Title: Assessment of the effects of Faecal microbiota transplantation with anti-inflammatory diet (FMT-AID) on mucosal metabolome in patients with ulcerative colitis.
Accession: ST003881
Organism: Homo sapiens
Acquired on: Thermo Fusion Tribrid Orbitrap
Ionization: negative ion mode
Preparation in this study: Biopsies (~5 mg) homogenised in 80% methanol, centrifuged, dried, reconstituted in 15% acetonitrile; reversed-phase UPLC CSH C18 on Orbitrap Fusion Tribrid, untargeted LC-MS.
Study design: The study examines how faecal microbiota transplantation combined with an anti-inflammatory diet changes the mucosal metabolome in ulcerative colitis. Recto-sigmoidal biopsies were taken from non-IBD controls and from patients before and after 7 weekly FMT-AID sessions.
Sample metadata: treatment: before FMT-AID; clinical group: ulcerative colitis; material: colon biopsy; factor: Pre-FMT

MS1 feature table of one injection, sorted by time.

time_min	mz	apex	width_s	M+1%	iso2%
4.72	365.030	1.9e4	18	-	-
4.72	154.975	1.4e4	27	-	-
4.72	291.884	1.3e4	119	-	-
4.72	226.928	1.3e4	141	-	-
4.72	262.912	9.3e3	128	-	-
4.72	433.018	8.3e3	7	-	-
4.72	296.984	8.1e3	25	-	-
4.72	140.012	7.8e3	50	-	-
4.72	150.980	6.9e3	32	-	-
4.75	228.997	2.6e4	146	-	-
4.75	279.062	2.0e4	34	-	-
4.75	255.096	1.2e4	7	-	-
4.75	163.941	9.7e3	78	-	-
4.75	225.017	7.8e3	37	-	-
4.75	279.135	7.6e3	7	-	-
4.78	449.588	5.5e4	28	-	-
4.78	309.109	4.1e4	7	-	-
4.78	105.017	2.8e4	142	-	-
4.78	185.043	1.2e4	12	-	-
4.78	339.120	9.4e3	9	-	-
4.78	100.004	8.3e3	66	-	-
4.78	199.098	7.4e3	25	-	-
4.81	335.891	5.6e4	135	-	-
4.81	221.093	2.9e4	9	-	-
4.81	640.103	2.7e4	32	28	-
4.81	284.991	1.6e4	158	-	-
4.81	246.968	1.4e4	137	-	-
4.81	154.975	1.3e4	52	-	-
4.81	88.004	1.2e4	385	-	-
4.81	231.135	1.1e4	9	-	-
4.81	222.041	1.1e4	25	-	-
4.81	653.103	1.0e4	39	-	-
4.81	90.996	9.0e3	25	-	-
4.81	150.026	8.3e3	21	-	-
4.81	433.871	7.1e3	18	-	-
4.84	403.145	6.8e4	9	-	-
4.84	372.143	3.5e4	9	-	-
4.84	334.141	2.9e4	7	-	-
4.84	531.315	2.3e4	7	-	-
4.84	343.163	1.1e4	7	-	-
4.84	245.097	9.8e3	14	-	-
4.84	290.967	8.0e3	61	-	-
4.84	316.888	7.4e3	28	-	-
4.87	207.051	6.9e4	178	-	-
4.87	91.013	4.4e4	16	-	-
4.87	259.130	3.9e4	11	-	-
4.87	153.019	2.9e4	14	-	-
4.87	300.182	2.9e4	7	-	-
4.87	90.993	2.9e4	9	-	-
4.87	368.169	2.7e4	7	-	-
4.87	159.030	1.3e4	125	-	-
4.87	495.087	1.1e4	34	-	-
4.87	300.157	1.0e4	12	-	-
4.87	73.029	7.5e3	41	-	-
4.87	390.874	7.0e3	37	-	-
4.90	147.066	4.2e4	11	-	-
4.90	387.025	4.2e4	7	-	-
4.90	404.016	4.0e4	9	-	-
4.90	214.049	3.8e4	162	-	-
4.90	345.178	2.9e4	9	-	-
4.90	245.114	2.5e4	9	-	-
4.90	156.067	2.0e4	293	-	-
4.90	400.003	2.0e4	7	-	-
4.90	423.002	1.1e4	73	-	-
4.90	126.020	1.1e4	406	-	-
4.90	233.947	1.0e4	124	-	-
4.90	227.104	9.9e3	7	-	-
4.90	208.934	7.7e3	18	-	-
4.90	112.004	7.2e3	23	-	-
4.93	464.250	4.9e4	7	-	-
4.93	277.120	3.6e4	7	-	-
4.93	352.104	3.1e4	16	-	-
4.93	88.040	2.7e4	11	-	-
4.93	221.103	2.1e4	9	-	-
4.93	348.061	1.9e4	7	-	-
4.93	281.099	1.9e4	7	-	-
4.93	207.087	1.7e4	9	-	-
4.93	530.274	1.4e4	7	-	-
4.93	286.908	9.5e3	34	-	-
4.93	88.988	8.8e3	78	-	-
4.93	143.935	7.9e3	39	-	-
4.96	286.091	1.2e5	9	9	-
4.96	318.029	3.1e4	7	-	-
4.96	354.079	2.1e4	7	-	-
4.96	232.065	1.8e4	7	-	-
4.96	254.080	1.7e4	7	-	-
4.96	342.149	8.2e3	14	-	-
4.99	179.038	8.2e3	9	-	-
4.99	236.057	8.1e3	18	-	-
4.99	325.901	6.8e3	23	-	-
5.02	274.033	8.3e4	9	-	-
5.02	457.586	5.8e4	57	-	-
5.02	160.040	4.9e4	12	-	-
5.02	438.075	2.6e4	62	45	-
5.02	178.051	2.3e4	36	-	-
5.02	179.056	2.0e4	394	-	-
5.02	336.004	1.9e4	7	-	-
5.02	387.225	1.7e4	7	-	-
5.02	244.130	1.6e4	9	-	-
5.02	162.056	1.3e4	7	-	-
5.02	238.997	1.1e4	116	-	-
5.02	332.147	1.1e4	7	-	-
5.05	295.076	3.8e4	7	-	-
5.05	146.923	3.1e4	57	-	-
5.05	184.062	2.4e4	12	-	-
5.05	207.068	8.5e3	21	-	-
5.05	156.030	7.2e3	64	-	-
5.05	160.976	6.9e3	14	-	-
5.08	90.994	4.4e4	20	-	-
5.08	371.901	2.5e4	121	-	-
5.08	462.067	2.1e4	107	-	-
5.08	344.100	1.0e4	11	-	-
5.08	403.879	7.2e3	43	-	-
5.08	137.991	6.8e3	30	-	-
5.10	145.931	1.1e5	192	-	-
5.10	154.051	3.6e4	14	-	-
5.10	184.916	3.0e4	174	-	-
5.10	127.040	2.7e4	50	-	-
5.10	727.400	2.7e4	7	-	-
5.10	232.029	2.4e4	11	-	-
5.10	236.930	2.0e4	142	-	-
5.10	222.985	1.6e4	190	-	-
5.10	371.194	1.2e4	9	-	-
5.10	486.982	1.1e4	164	-	-
5.10	300.016	1.1e4	11	-	-
5.10	157.901	9.9e3	48	-	-
5.10	204.957	7.4e3	28	-	-
5.13	549.088	1.2e5	73	23	6
5.13	253.120	6.9e4	9	-	-
5.13	483.219	2.4e4	11	-	-
5.13	376.067	2.3e4	77	-	-
5.13	458.087	2.1e4	44	-	-
5.13	289.886	1.6e4	130	-	-
5.13	118.933	1.3e4	467	-	-
5.13	583.360	1.2e4	7	-	-
5.13	318.113	1.1e4	9	-	-
5.16	251.104	3.1e4	9	-	-
5.16	196.986	2.4e4	188	-	-
5.16	353.896	2.4e4	121	-	-
5.16	440.977	1.4e4	157	-	-
5.16	309.113	1.4e4	71	-	-
5.16	261.851	1.3e4	149	-	-
5.16	573.264	1.1e4	11	-	-
5.16	668.096	1.1e4	142	-	-
5.16	90.997	1.0e4	16	-	-
5.16	176.952	9.3e3	156	-	-
5.16	300.902	8.0e3	12	-	-
5.16	195.989	7.9e3	12	-	-
5.16	437.849	7.9e3	89	-	-
5.16	224.999	7.6e3	16	-	-
5.16	610.092	7.0e3	11	-	-
5.16	238.932	7.0e3	20	-	-
5.19	288.157	6.1e4	11	-	-
5.19	189.077	4.0e4	12	-	-
5.19	157.051	3.0e4	261	-	-
5.19	173.926	2.5e4	172	-	-
5.19	627.134	2.2e4	52	-	-
5.19	129.936	1.7e4	162	-	-
5.19	101.941	1.4e4	153	-	-
5.19	232.945	9.4e3	132	-	-
5.19	140.012	7.8e3	30	-	-
5.22	176.039	5.3e4	16	-	-
5.22	149.028	2.5e4	11	-	-
5.22	373.173	1.6e4	9	-	-
5.22	607.078	1.6e4	140	-	-
5.22	649.082	1.3e4	172	-	-
5.22	610.060	1.1e4	117	-	-
5.22	514.893	9.6e3	18	-	-
5.22	508.877	9.2e3	44	-	-
5.22	155.071	7.7e3	85	-	-
5.22	443.866	7.1e3	18	-	-
5.25	364.153	5.2e4	9	-	-
5.25	482.216	5.1e4	9	-	-
5.25	667.093	4.7e4	121	-	-
5.25	472.070	2.8e4	11	-	-
5.25	383.098	2.3e4	12	-	-
5.25	246.887	2.2e4	157	-	-
5.25	518.076	1.3e4	9	-	-
5.25	165.030	9.9e3	11	-	-
5.25	215.922	9.4e3	43	-	-
5.25	240.903	8.0e3	112	-	-
5.25	175.098	7.8e3	9	-	-
5.25	617.075	7.8e3	30	-	-
5.28	185.043	7.7e4	11	-	-
5.28	628.070	3.0e4	130	-	-
5.28	323.089	2.5e4	9	-	-
5.28	512.059	2.4e4	12	-	-
5.28	247.014	2.3e4	9	-	-
5.28	202.033	2.2e4	11	-	-
5.28	175.061	2.1e4	18	-	-
5.28	480.068	2.0e4	9	-	-
5.28	482.026	1.9e4	12	-	-
5.28	316.152	1.8e4	14	-	-
5.28	534.041	1.6e4	9	-	-
5.28	466.053	1.1e4	14	-	-
5.28	315.168	1.1e4	12	-	-
5.28	440.059	8.9e3	11	-	-
5.28	332.129	8.1e3	11	-	-
5.28	290.967	7.9e3	23	-	-
5.28	150.982	7.4e3	32	-	-
5.28	159.103	7.0e3	37	-	-
5.31	221.093	5.5e4	11	-	-
5.31	346.162	2.0e4	12	-	-
5.31	261.978	1.1e4	9	-	-
5.31	71.050	9.4e3	7	-	-
5.34	167.032	6.5e4	9	-	-
5.34	213.038	4.3e4	9	-	-
5.34	304.526	3.0e4	146	-	-
5.34	229.003	2.4e4	7	-	-
5.34	83.050	2.3e4	7	-	-
5.34	101.061	2.1e4	7	-	-
5.34	235.020	2.1e4	7	-	-
5.34	126.031	1.8e4	506	-	-
5.34	245.114	1.5e4	12	-	-
5.34	461.594	9.0e3	48	-	-
5.37	589.114	2.8e4	64	-	-
5.37	251.114	2.0e4	12	-	-
5.37	89.034	1.1e4	18	-	-
5.37	524.939	9.8e3	66	-	-
5.37	162.020	9.8e3	14	-	-
5.37	324.193	8.6e3	14	-	-
5.37	180.067	8.4e3	14	-	-
5.37	112.004	6.9e3	12	-	-
5.40	339.058	7.5e4	9	-	-
5.40	333.041	6.4e4	9	18	-
5.40	298.141	4.4e4	9	-	-
5.40	393.178	2.9e4	9	-	-
5.40	394.011	2.6e4	7	-	-
5.40	401.028	2.6e4	7	-	-
5.40	348.005	1.8e4	7	-	-
5.40	387.189	1.1e4	12	-	-
5.40	201.077	8.2e3	37	-	-
5.43	345.053	1.6e4	11	-	-
5.43	211.098	9.2e3	68	-	-
5.43	171.947	8.7e3	30	-	-
5.43	112.051	8.3e3	20	-	-
5.43	221.082	7.6e3	94	-	-
5.43	184.993	7.5e3	27	-	-
5.46	277.065	1.2e5	12	16	-
5.46	481.140	5.4e4	9	-	-
5.46	583.360	4.2e4	7	-	-
5.46	297.156	2.2e4	7	-	-
5.46	112.999	1.9e4	37	-	-
5.46	162.934	1.2e4	76	-	-
5.49	291.135	1.0e5	9	-	-
5.49	142.066	7.3e4	7	-	-
5.49	152.035	5.3e4	23	-	-
5.49	306.077	4.3e4	14	-	-
5.49	225.062	3.5e4	251	-	-
5.49	303.172	3.2e4	7	-	-
5.49	152.978	3.0e4	296	-	-
5.49	464.215	2.3e4	7	-	-
5.49	511.151	1.6e4	12	-	-
5.49	497.189	1.5e4	11	-	-
5.49	193.952	1.2e4	114	-	-
5.49	160.939	1.2e4	160	-	-
5.49	489.571	1.2e4	174	-	-
5.49	272.162	9.4e3	7	-	-
5.49	116.914	8.5e3	298	-	-
5.52	400.198	1.2e5	9	-	-
5.52	227.140	6.7e4	18	13	-
5.52	732.289	4.1e4	7	-	-
5.52	240.994	3.8e4	9	-	-
5.52	195.052	3.2e4	7	-	-
5.52	328.188	1.9e4	9	-	-
5.52	169.087	9.4e3	110	-	-
5.52	163.941	9.3e3	30	-	-
5.52	257.984	8.4e3	12	-	-
5.55	219.051	2.6e4	16	-	-
5.55	302.136	2.4e4	12	-	-
5.55	219.088	1.8e4	9	-	-
5.55	275.880	1.7e4	130	-	-
5.55	128.959	1.7e4	418	-	-
5.55	227.104	1.5e4	25	-	-
5.55	508.118	1.4e4	16	-	-
5.55	416.215	1.3e4	7	-	-
5.55	272.967	1.2e4	137	-	-
5.55	200.093	1.2e4	311	-	-
5.55	293.115	1.1e4	7	-	-
5.55	141.056	1.0e4	410	-	-
5.55	290.161	9.2e3	18	-	-
5.55	165.019	9.1e3	9	-	-
5.58	342.088	6.6e4	9	-	-
5.58	295.140	3.5e4	7	-	-
5.58	208.062	3.3e4	16	-	-
5.58	206.973	3.0e4	249	-	-
5.58	192.067	2.7e4	9	-	-
5.58	291.045	2.5e4	18	-	-
5.58	307.891	2.2e4	121	-	-
5.58	279.099	2.0e4	7	-	-
5.58	544.227	1.9e4	9	-	-
5.58	236.093	1.5e4	18	-	-
5.58	295.128	1.2e4	16	-	-
5.58	319.097	1.0e4	11	-	-
5.58	204.957	9.7e3	68	-	-
5.58	528.095	8.1e3	14	-	-
5.58	224.020	7.8e3	20	-	-
5.58	443.866	7.0e3	16	-	-
5.61	91.013	3.9e4	23	-	-
5.61	526.162	3.8e4	7	-	-
5.61	99.045	1.5e4	43	-	-
5.61	89.026	1.5e4	16	-	-
5.61	330.167	1.3e4	18	-	-
5.61	144.103	1.3e4	18	-	-
5.64	258.042	6.9e4	12	-	-
5.64	275.032	2.1e4	9	-	-
5.64	302.172	1.3e4	9	-	-
5.64	148.044	1.2e4	12	-	-
5.64	259.934	9.1e3	78	-	-
5.64	194.990	7.6e3	55	-	-
5.64	320.886	6.8e3	21	-	-
5.67	91.013	4.3e4	28	-	-
5.67	142.051	3.7e4	286	-	-
5.67	143.035	2.1e4	305	-	-
5.67	176.035	1.6e4	34	-	-
5.67	189.077	1.4e4	7	-	-
5.67	428.288	1.4e4	9	-	-
5.67	248.900	1.3e4	146	-	-
5.67	320.013	1.2e4	9	-	-
5.67	429.162	1.1e4	7	-	-
5.67	197.902	9.4e3	62	-	-
5.67	187.061	8.7e3	23	-	-
5.67	150.981	7.7e3	39	-	-
5.67	143.935	7.6e3	18	-	-
5.70	410.047	3.8e4	174	-	-
5.70	229.069	1.4e4	9	-	-
5.70	188.035	1.3e4	25	-	-
5.70	333.043	9.7e3	39	-	-
5.70	229.156	9.3e3	7	-	-
5.70	689.075	7.8e3	14	-	-
5.70	85.029	7.2e3	32	-	-
5.73	227.056	8.9e4	7	-	-
5.73	137.061	7.0e4	7	-	-
5.73	249.038	4.6e4	11	-	-
5.73	460.108	3.8e4	64	-	-
5.73	314.172	2.6e4	11	-	-
5.73	174.020	1.1e4	12	-	-
5.76	508.205	5.1e4	11	25	-
5.76	90.994	4.5e4	14	-	-
5.76	322.141	3.0e4	11	-	-
5.76	284.162	2.0e4	12	-	-
5.76	188.093	1.9e4	20	-	-
5.76	146.025	1.2e4	30	-	-
5.76	366.215	8.1e3	7	-	-
5.79	582.191	5.9e4	9	-	-
5.79	226.028	3.0e4	12	-	-
5.79	147.032	1.8e4	18	-	-
5.79	249.034	1.4e4	23	-	-
5.79	304.044	1.1e4	7	-	-
5.79	566.052	1.1e4	160	-	-
5.79	228.025	1.1e4	9	-	-
5.79	174.960	9.0e3	46	-	-
5.79	199.098	7.3e3	57	-	-
5.82	322.003	6.4e4	16	-	-
5.82	258.039	5.8e4	11	-	-
5.82	206.046	4.5e4	12	-	-
5.82	234.041	2.1e4	9	-	-
5.82	326.026	2.0e4	7	-	-
5.82	228.028	1.9e4	7	-	-
5.82	307.987	1.5e4	16	-	-
5.82	190.046	1.4e4	14	-	-
5.82	394.125	1.4e4	55	-	-
5.82	190.079	1.2e4	12	-	-
5.82	128.017	1.0e4	21	-	-
5.82	142.929	9.9e3	169	-	-
5.82	286.970	9.6e3	131	-	-
5.82	156.030	7.5e3	18	-	-
5.82	191.048	7.1e3	9	-	-
5.85	220.062	2.5e4	27	-	-
5.85	229.874	1.7e4	144	-	-
5.85	380.147	1.5e4	9	-	-
5.85	426.561	1.3e4	98	-	-
5.85	369.861	9.3e3	112	-	-
5.85	268.869	7.2e3	52	-	-
5.88	177.957	1.5e4	273	-	-
5.88	350.136	1.3e4	11	-	-
5.88	236.057	1.1e4	57	-	-
5.88	159.894	7.9e3	20	-	-
5.88	208.934	7.5e3	39	-	-
5.90	416.215	8.3e4	12	23	-
5.90	684.304	6.7e4	7	27	-
5.90	465.583	1.9e4	83	-	-
5.90	508.877	1.1e4	68	-	-
5.90	279.099	1.1e4	20	-	-
5.90	215.922	1.1e4	62	-	-
5.90	222.950	9.5e3	89	-	-
5.90	103.004	8.7e3	73	-	-
5.90	201.113	7.2e3	7	-	-
5.93	410.157	4.1e4	11	-	-
5.93	515.284	4.0e4	11	26	-
5.93	222.077	1.5e4	28	-	-
5.93	342.167	1.2e4	9	-	-
5.93	154.975	1.2e4	67	-	-
5.93	243.947	1.2e4	167	-	-
5.93	169.051	9.6e3	206	-	-
5.93	296.984	8.5e3	25	-	-
5.93	420.251	8.5e3	27	-	-
5.93	150.983	7.9e3	39	-	-
5.93	656.363	7.4e3	7	-	-
5.93	248.078	6.9e3	11	-	-
